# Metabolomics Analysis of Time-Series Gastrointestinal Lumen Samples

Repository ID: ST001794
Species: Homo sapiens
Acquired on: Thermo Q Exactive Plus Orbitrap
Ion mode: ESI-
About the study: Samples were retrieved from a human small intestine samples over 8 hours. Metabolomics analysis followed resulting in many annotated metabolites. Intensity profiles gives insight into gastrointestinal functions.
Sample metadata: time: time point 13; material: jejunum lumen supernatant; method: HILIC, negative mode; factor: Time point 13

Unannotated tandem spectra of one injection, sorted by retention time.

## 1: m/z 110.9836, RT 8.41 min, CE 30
mass <- c(78.9574, 110.9836)
RelativeIntensity <- c(100, 3)

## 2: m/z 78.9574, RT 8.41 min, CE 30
mass <- c(78.9574)
RelativeIntensity <- c(100)

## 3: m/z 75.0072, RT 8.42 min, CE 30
mass <- c(73.3365, 75.0071)
RelativeIntensity <- c(6, 100)

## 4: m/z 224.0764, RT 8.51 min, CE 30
mass <- c(50.7367, 50.7643, 53.8768, 64.9680, 67.2918, 77.6063, 203.7818)
RelativeIntensity <- c(79, 82, 74, 82, 91, 100, 92)

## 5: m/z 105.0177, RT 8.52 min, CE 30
mass <- c(72.9916, 75.0070, 102.0180, 105.0176)
RelativeIntensity <- c(55, 38, 11, 100)

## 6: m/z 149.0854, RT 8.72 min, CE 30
mass <- c(59.0123, 85.0279, 101.0239, 131.0334, 149.0850)
RelativeIntensity <- c(100, 13, 5, 41, 6)

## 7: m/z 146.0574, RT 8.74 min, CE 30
mass <- c(74.0231, 84.0438, 85.0470, 110.0425, 118.0088, 128.0536, 129.0370)
RelativeIntensity <- c(44, 13, 12, 24, 12, 100, 43)

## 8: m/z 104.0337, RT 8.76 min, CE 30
mass <- c(72.0075, 74.0232, 104.0337)
RelativeIntensity <- c(47, 100, 29)

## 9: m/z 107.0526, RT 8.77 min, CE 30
mass <- c(73.0138, 75.0295, 107.0526)
RelativeIntensity <- c(45, 100, 34)

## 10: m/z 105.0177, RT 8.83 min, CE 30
mass <- c(72.9913, 74.0626, 75.0071, 94.9362, 105.0177)
RelativeIntensity <- c(29, 17, 33, 15, 100)

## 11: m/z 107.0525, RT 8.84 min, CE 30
mass <- c(50.6110, 50.6979, 55.4561, 61.4573, 73.0138, 75.0295, 107.0527)
RelativeIntensity <- c(4, 4, 4, 4, 41, 100, 38)

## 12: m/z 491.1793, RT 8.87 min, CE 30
mass <- c(105.0733, 130.0464, 131.0526, 149.0631)
RelativeIntensity <- c(14, 7, 7, 100)

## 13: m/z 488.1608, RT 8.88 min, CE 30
mass <- c(102.0544, 128.0337, 146.0442)
RelativeIntensity <- c(18, 19, 100)

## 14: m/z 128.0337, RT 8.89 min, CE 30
mass <- c(57.7747, 71.3828, 81.7540, 85.0112, 128.0337)
RelativeIntensity <- c(5, 4, 5, 5, 100)

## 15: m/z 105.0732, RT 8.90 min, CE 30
mass <- c(63.1104, 64.7598, 75.0070, 105.0731)
RelativeIntensity <- c(23, 20, 40, 100)

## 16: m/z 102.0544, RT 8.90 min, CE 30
mass <- c(52.6895, 53.9793, 63.1854, 63.2938, 75.8597, 77.2558, 96.0064, 102.0546)
RelativeIntensity <- c(10, 10, 11, 11, 12, 13, 13, 100)

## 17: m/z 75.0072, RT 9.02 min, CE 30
mass <- c(51.8769, 55.4560, 58.2593, 60.0174, 66.7860, 71.0517, 75.0072)
RelativeIntensity <- c(6, 6, 5, 5, 5, 5, 100)

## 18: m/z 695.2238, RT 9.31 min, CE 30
mass <- c(191.0547)
RelativeIntensity <- c(100)

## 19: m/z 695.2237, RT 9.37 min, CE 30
mass <- c(191.0547)
RelativeIntensity <- c(100)

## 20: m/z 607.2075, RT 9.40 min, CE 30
mass <- c(191.0547)
RelativeIntensity <- c(100)

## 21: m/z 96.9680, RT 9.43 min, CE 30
mass <- c(78.9574, 96.9680)
RelativeIntensity <- c(100, 14)

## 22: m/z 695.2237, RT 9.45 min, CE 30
mass <- c(191.0546)
RelativeIntensity <- c(100)

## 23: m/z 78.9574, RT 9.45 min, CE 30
mass <- c(69.0869, 78.9575)
RelativeIntensity <- c(1, 100)

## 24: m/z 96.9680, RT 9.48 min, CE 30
mass <- c(78.9575, 96.9680)
RelativeIntensity <- c(100, 14)

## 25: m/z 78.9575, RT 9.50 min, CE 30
mass <- c(78.9575)
RelativeIntensity <- c(100)

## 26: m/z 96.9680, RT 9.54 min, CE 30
mass <- c(78.9575, 96.9680)
RelativeIntensity <- c(100, 14)

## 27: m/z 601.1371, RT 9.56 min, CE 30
mass <- c(78.9574, 96.9680, 601.1357)
RelativeIntensity <- c(22, 100, 6)

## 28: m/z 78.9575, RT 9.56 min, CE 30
mass <- c(55.6039, 78.9574)
RelativeIntensity <- c(1, 100)

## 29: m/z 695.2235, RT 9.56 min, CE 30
mass <- c(191.0546)
RelativeIntensity <- c(100)

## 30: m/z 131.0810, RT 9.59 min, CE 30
mass <- c(57.0069, 61.0136, 61.0865, 78.9445, 120.0387, 131.0809)
RelativeIntensity <- c(2, 2, 2, 2, 2, 100)
